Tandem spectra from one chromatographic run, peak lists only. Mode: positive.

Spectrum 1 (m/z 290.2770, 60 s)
**vs [>70%]** 88.0790
**s [30-70%]** 242.2534
**m [10-30%]** 118.0907
**w [<10%]** 89.0819 243.2565

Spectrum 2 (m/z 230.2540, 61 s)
**vs [>70%]** 125.0743
**s [30-70%]** 181.1024
**m [10-30%]** 70.0675 84.0477 183.1005 212.2393
**w [<10%]** 83.0713 86.1019 98.0629 103.0581 115.0534 116.0558 118.0620 121.0836 126.0765 143.0791 144.0488 153.1087 167.0687 168.0803 173.0754 182.1038 201.2046 230.2567

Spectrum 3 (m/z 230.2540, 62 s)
**vs [>70%]** 125.0745
**s [30-70%]** 181.1037
**m [10-30%]** 70.0679 84.0486 103.0572 126.0782 153.1074 154.1097 182.1056 230.2530
**w [<10%]** 57.0745 62.0639 71.0754 79.0565 85.0479 85.1007 95.0505 98.0578 102.0569 115.0586 120.0822 130.0697 131.0655 141.0660 142.1106 143.0833 144.0876 156.0783 158.0863 167.0614 167.0787 212.2436 213.2512

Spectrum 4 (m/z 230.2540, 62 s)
**vs [>70%]** 125.0750
**s [30-70%]** 181.0991
**m [10-30%]** 70.0699 84.0477 115.0563 116.0569 126.0786 153.1089 183.0936 212.2433 230.2530
**w [<10%]** 57.0723 71.0886 72.0889 91.0603 95.0595 97.0769 98.0630 103.0503 103.0679 106.0627 115.0669 119.0780 120.0844 130.0730 132.0742 139.0381 140.0541 144.0853 153.0745 155.1270 167.0666 182.1067 184.0905 185.0769 227.0718

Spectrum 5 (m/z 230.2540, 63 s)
**vs [>70%]** 125.0731
**s [30-70%]** 70.0680 181.1013
**m [10-30%]** 84.0469 115.0601 130.0667 212.2470
**w [<10%]** 71.0882 77.0467 85.1045 86.0987 91.0599 97.0789 98.0647 109.0830 118.0691 120.0853 126.0799 140.0522 153.1059 159.1081 167.0649 186.0999 187.0845 228.0853 230.2528

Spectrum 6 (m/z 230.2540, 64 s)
**vs [>70%]** 125.0742
**m [10-30%]** 70.0685 84.0475 86.0986 181.1031
**w [<10%]** 77.0401 82.0703 85.0429 91.0561 96.0498 97.0842 98.0627 103.0555 108.0846 120.0870 126.0780 127.0839 129.0691 130.0707 140.0571 143.0750 144.0455 150.0512 153.1078 154.0705 157.0782 182.1032 230.2515

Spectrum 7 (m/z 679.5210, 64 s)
**vs [>70%]** 210.1560 679.5243
**s [30-70%]** 100.1155 209.1700
**m [10-30%]** 182.1584 211.1557 226.1964 325.1478 326.2858 336.2370 435.3405 452.3672 661.5110
**w [<10%]** 70.0683 111.0478 128.0752 139.0900 140.0730 183.1561 227.1825 228.1669 240.0577 258.0660 309.2567 326.1489 327.2899 337.2225 343.3154 436.3333 453.3607 552.4608 662.5129

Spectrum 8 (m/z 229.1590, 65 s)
**vs [>70%]** 125.0746
**s [30-70%]** 70.0686 181.1020
**m [10-30%]** 84.0478 126.0784 153.1063
**w [<10%]** 72.0820 77.0425 80.0506 85.0426 86.0981 97.0820 98.0626 103.0613 113.1116 115.0585 143.0900 144.0895 154.0717 182.1069 183.0949 212.2402 215.0685

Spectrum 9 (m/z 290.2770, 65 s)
**vs [>70%]** 88.0790 242.2541
**m [10-30%]** 118.0902
**w [<10%]** 243.2559

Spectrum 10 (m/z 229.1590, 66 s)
**vs [>70%]** 125.0746
**s [30-70%]** 70.0683 181.1023
**m [10-30%]** 84.0480 98.0621 115.0587 153.1065
**w [<10%]** 85.0450 86.1010 91.0581 97.0774 110.1083 113.1109 116.0517 120.0889 126.0783 131.0705 139.0573 140.0418 143.0779 154.1097 168.0832 181.1445 182.0981 183.0973 203.0689

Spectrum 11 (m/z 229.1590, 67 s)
**vs [>70%]** 125.0743
**s [30-70%]** 70.0686 181.1028
**m [10-30%]** 84.0456 98.0629 126.0787
**w [<10%]** 82.0666 85.0433 86.0985 108.0845 118.0671 122.0812 143.0768 144.0752 146.0694 153.1072 167.0635 182.1056

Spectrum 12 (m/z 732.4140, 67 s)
**vs [>70%]** 115.0894 136.0793
**s [30-70%]** 70.0681 84.0474 102.0581 226.1251
**m [10-30%]** 86.0999 120.0840 137.0823 141.1064 198.1279 231.1030 247.1104 249.1666 254.2541 278.1552 290.2717 661.4315
**w [<10%]** 91.0564 116.0926 183.1508 201.0909 227.1252 229.1599 230.1224 242.2507 244.1390 246.1296 264.1395 279.1458 297.1622 302.1477 361.1874 378.2160 389.1898 620.3367

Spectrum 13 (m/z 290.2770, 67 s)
**vs [>70%]** 88.0792 242.2534
**m [10-30%]** 243.2561
**w [<10%]** 89.0819 118.0902

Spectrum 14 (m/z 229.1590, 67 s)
**vs [>70%]** 125.0746
**s [30-70%]** 181.0999
**m [10-30%]** 70.0684 84.0490 153.1065
**w [<10%]** 82.0692 85.0460 91.0598 97.0788 98.0626 107.0468 115.0578 116.0546 118.0697 126.0771 128.0517 130.0689 144.0452 168.0825 182.0998

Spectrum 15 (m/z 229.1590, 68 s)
**vs [>70%]** 125.0745
**s [30-70%]** 70.0687 181.1013
**m [10-30%]** 85.0451 153.1054
**w [<10%]** 80.0526 83.0637 84.0482 86.0988 97.0823 101.0409 113.1088 115.0564 117.0536 118.0666 126.0817 136.0506 140.0502 141.1022 167.0635 182.0969 183.0997

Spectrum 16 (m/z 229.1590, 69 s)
**vs [>70%]** 125.0741
**s [30-70%]** 70.0683 115.0553 181.1016
**m [10-30%]** 77.0412 84.0489 85.0462 86.0973 91.0588 98.0644 118.0648 126.0736 132.0410 153.1043 168.0650
**w [<10%]** 69.0763 71.0777 71.0887 72.0853 86.0636 114.0997 116.0548 116.0775 121.0792 128.0631 129.0562 140.0585 142.0645 146.0948 167.0513 172.0980 182.1101 183.0963 183.1150 196.0220 212.2397

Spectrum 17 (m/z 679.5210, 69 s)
**vs [>70%]** 209.1704 210.1545 679.5242
**s [30-70%]** 100.1143 327.1524
**m [10-30%]** 70.0689 182.1576 183.1544 211.1503 214.0680 226.1998 240.0601 242.0576 260.0737 325.1486 326.2822 328.1567 336.2362 435.3405 452.3681 661.5113
**w [<10%]** 120.0845 139.0812 211.1623 227.1826 228.1660 232.0727 327.2954 337.2250 343.3158 436.3317 453.3583 551.2599 562.4119 661.5594 662.5123

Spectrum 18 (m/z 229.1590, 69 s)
**vs [>70%]** 125.0744
**s [30-70%]** 70.0682 130.0665
**m [10-30%]** 82.0703 86.1008 113.0724 113.1103 115.0574 116.0584 167.0657 181.0998
**w [<10%]** 72.0873 80.0533 84.0483 85.0437 95.0616 96.0908 100.0782 110.0723 116.0754 117.0647 118.0388 129.0439 141.0574 141.1056 142.1219 144.0498 144.0781 153.1090 158.0728 161.0862 175.0551 182.1029 184.0789 185.0851 203.0625

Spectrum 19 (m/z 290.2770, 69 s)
**vs [>70%]** 88.0794 242.2529
**m [10-30%]** 130.0688
**w [<10%]** 74.0636 77.0438 83.0672 91.0568 105.0726 116.0562 118.0881 119.0762 120.0832 121.1007 132.0508 132.0840 139.0939 146.0629 146.1017 157.0790 161.0647 184.1669 243.2545 245.0762 260.0660

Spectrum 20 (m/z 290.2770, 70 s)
**vs [>70%]** 88.0792 242.2533
**m [10-30%]** 118.0897 130.0685
**w [<10%]** 89.0773 91.0555 103.0573 110.0683 115.0593 118.0709 119.0520 120.0794 128.0583 132.0465 140.0493 156.0705 157.0772 158.0659 204.0861 227.0902 243.2530 246.1163 272.2648 290.2732

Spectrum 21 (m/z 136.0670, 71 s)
**vs [>70%]** 119.0395
**s [30-70%]** 80.9761
**m [10-30%]** 91.0590 92.0276
**w [<10%]** 65.0436 67.0279 75.0255 94.0710 109.0553 136.0683

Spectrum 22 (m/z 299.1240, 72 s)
**vs [>70%]** 130.0690
**m [10-30%]** 143.0763 154.0690 269.1114
**w [<10%]** 103.0588 115.0567 127.0581 131.0714 136.0637 142.0697 182.0634 254.1017 255.1055 256.1045 270.1180 271.1285

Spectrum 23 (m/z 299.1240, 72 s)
**vs [>70%]** 130.0688
**m [10-30%]** 143.0762 154.0688 269.1134
**w [<10%]** 115.0575 127.0562 128.0524 131.0709 155.0745 254.1004 255.1040 256.1039 270.1170 271.1278 272.1310

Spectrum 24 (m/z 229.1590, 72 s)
**vs [>70%]** 125.0749
**s [30-70%]** 70.0675
**m [10-30%]** 83.0835 84.0468 86.0983 107.0888 116.0503 140.0590 143.0726 153.1065 156.0523 169.0862 186.0730
**w [<10%]** 67.0616 71.0679 71.0753 81.9704 91.0572 92.0595 105.0516 114.1083 115.0538 115.0632 116.0822 128.0519 129.0722 141.0513 141.1096 144.0797 158.0601 173.0427 181.0982 184.0814 190.0639 197.0666 215.2660

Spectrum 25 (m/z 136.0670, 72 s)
**vs [>70%]** 119.0401
**s [30-70%]** 92.0286
**m [10-30%]** 80.9760 91.0548 107.0548
**w [<10%]** 68.0466 77.0254 77.0431 82.0408 90.0505 98.9916 113.0425 117.0597 118.9266 136.0668

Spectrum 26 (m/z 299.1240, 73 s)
**vs [>70%]** 130.0687
**s [30-70%]** 154.0693
**m [10-30%]** 143.0771 255.1026 269.1132
**w [<10%]** 115.0569 131.0723 136.0700 142.0663 155.0727 254.1017 256.1080 270.1181 271.1281

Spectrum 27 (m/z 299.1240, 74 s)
**vs [>70%]** 130.0686
**s [30-70%]** 154.0690
**m [10-30%]** 143.0769 269.1130
**w [<10%]** 115.0589 127.0571 128.0527 131.0721 144.0802 182.0646 254.1030 255.1045 256.1058 270.1175 271.1284

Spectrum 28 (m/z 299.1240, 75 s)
**vs [>70%]** 130.0688
**m [10-30%]** 143.0769 154.0690 269.1130
**w [<10%]** 115.0575 127.0567 131.0724 144.0811 182.0656 254.1017 255.1049 256.1057 270.1202 271.1266

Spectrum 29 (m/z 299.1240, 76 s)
**vs [>70%]** 130.0691
**s [30-70%]** 143.0770 154.0691
**m [10-30%]** 269.1143
**w [<10%]** 115.0588 127.0577 128.0539 131.0717 142.0696 144.0824 155.0729 182.0661 254.1014 255.1035 256.1068 268.1034 270.1190 271.1280

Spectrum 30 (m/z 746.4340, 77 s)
**vs [>70%]** 115.0900 136.0788 226.1229
**s [30-70%]** 70.0686 84.0470 102.0592 249.1646
**m [10-30%]** 86.0993 169.1396 198.1302 203.1149 231.1037 247.1089 254.2545 264.1389 356.2853 523.2650 620.3114
**w [<10%]** 91.0584 101.0754 116.0929 124.1162 181.1025 183.1185 202.0923 208.1136 233.1343 237.2265 274.1181 326.1573 360.2011 384.2822 385.2908 389.1967 412.2299 661.4344

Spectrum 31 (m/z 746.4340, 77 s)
**vs [>70%]** 115.0906 136.0791 226.1233
**s [30-70%]** 70.0691 84.0469 102.0580
**m [10-30%]** 86.1001 91.0574 169.1386 227.1207 229.1613 231.1071 247.1120 249.1651 254.2533 264.1345 620.3229
**w [<10%]** 101.0753 116.0940 137.0844 181.1005 183.1171 198.1301 201.1271 202.0868 203.1056 233.1333 237.2261 243.1189 260.1405 326.1555 344.1654 356.2888 389.1897 523.2673 661.4342

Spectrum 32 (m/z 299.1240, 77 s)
**vs [>70%]** 130.0688
**s [30-70%]** 143.0767 154.0691
**m [10-30%]** 269.1125
**w [<10%]** 115.0565 131.0719 142.0687 182.0621 254.1019 255.1025 256.1057 268.1052 270.1175 271.1301

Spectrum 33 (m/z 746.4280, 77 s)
**vs [>70%]** 115.0902 136.0806
**s [30-70%]** 70.0673 84.0477 102.0580 226.1226
**m [10-30%]** 86.0988 169.1386 198.1264 231.1019 237.2267 249.1644 254.2529 278.1559 356.2878 389.1949 620.3101
**w [<10%]** 101.0699 124.1156 130.0540 181.1041 187.1476 203.1033 227.1274 233.1317 244.1273 246.1299 247.1116 250.1664 255.2579 264.1389 376.1612 523.2599 542.2896 578.2726 621.3223

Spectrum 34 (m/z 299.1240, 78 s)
**vs [>70%]** 130.0686
**s [30-70%]** 154.0686
**m [10-30%]** 143.0773 269.1127
**w [<10%]** 127.0580 131.0717 144.0813 182.0630 254.1013 255.1039 256.1061 270.1186 271.1287

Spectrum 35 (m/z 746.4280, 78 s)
**vs [>70%]** 70.0677 115.0894 136.0788 226.1234
**s [30-70%]** 84.0488 102.0587 247.1129 249.1624
**m [10-30%]** 86.0992 116.0943 119.0525 169.1376 181.0978 183.1196 198.1289 209.0973 229.1585 231.1064 233.1341 237.2255 246.1282 253.1339 254.2536 265.1458 324.1678 338.1373 344.1672 361.1969 389.1848 412.2299 620.3286 643.4091 644.4183 661.4288 662.4382
**w [<10%]** 244.1357

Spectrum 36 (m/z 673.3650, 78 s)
**vs [>70%]** 545.3008 673.3607
**s [30-70%]** 402.2421 417.2182 628.3433
**m [10-30%]** 237.1239 334.1816 349.1738 403.2443 448.2496 462.2431 546.3030 629.3390 629.3672 656.3254
**w [<10%]** 138.0543 191.1160 220.1545 252.1275 266.1221 331.1685 402.2837 418.2134 418.2499 430.2391 445.2155 446.2128 449.2424 463.2410 499.2953 517.3012 527.2888 544.3173 546.3461 547.3087 657.3344

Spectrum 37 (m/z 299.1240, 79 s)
**vs [>70%]** 130.0690
**s [30-70%]** 154.0683
**m [10-30%]** 143.0763 269.1111
**w [<10%]** 127.0579 128.0528 131.0728 155.0717 243.0983 254.0988 255.1023 256.1026 270.1176 271.1256

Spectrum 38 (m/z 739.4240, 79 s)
**vs [>70%]** 115.0902 136.0795
**s [30-70%]** 70.0683 226.1213
**m [10-30%]** 84.0453 86.0993 101.0741 102.0558 119.0532 137.0741 181.1023 202.0941 246.1323 247.1101 249.1648 268.2695 523.2631
**w [<10%]** 91.0576 141.1032 162.0939 208.1105 209.0957 241.0851 250.1576 264.1190 284.1292 302.1329 303.1408 370.3007 389.1943 412.2215 621.3306 675.4388 687.3188 708.3523 731.3417

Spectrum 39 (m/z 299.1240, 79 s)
**vs [>70%]** 130.0692
**s [30-70%]** 143.0754 154.0691
**m [10-30%]** 255.1005 256.1055 269.1134
**w [<10%]** 103.0570 115.0578 128.0505 131.0706 142.0686 155.0728 182.0646 254.1028 268.1055 270.1229 271.1282

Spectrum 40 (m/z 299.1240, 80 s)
**vs [>70%]** 130.0689
**s [30-70%]** 154.0679
**m [10-30%]** 131.0719 143.0768 269.1128 270.1178
**w [<10%]** 107.0528 115.0577 127.0570 128.0516 142.0696 144.0791 182.0638 254.1044 255.1026 256.0931 256.1101 268.0995 271.1262
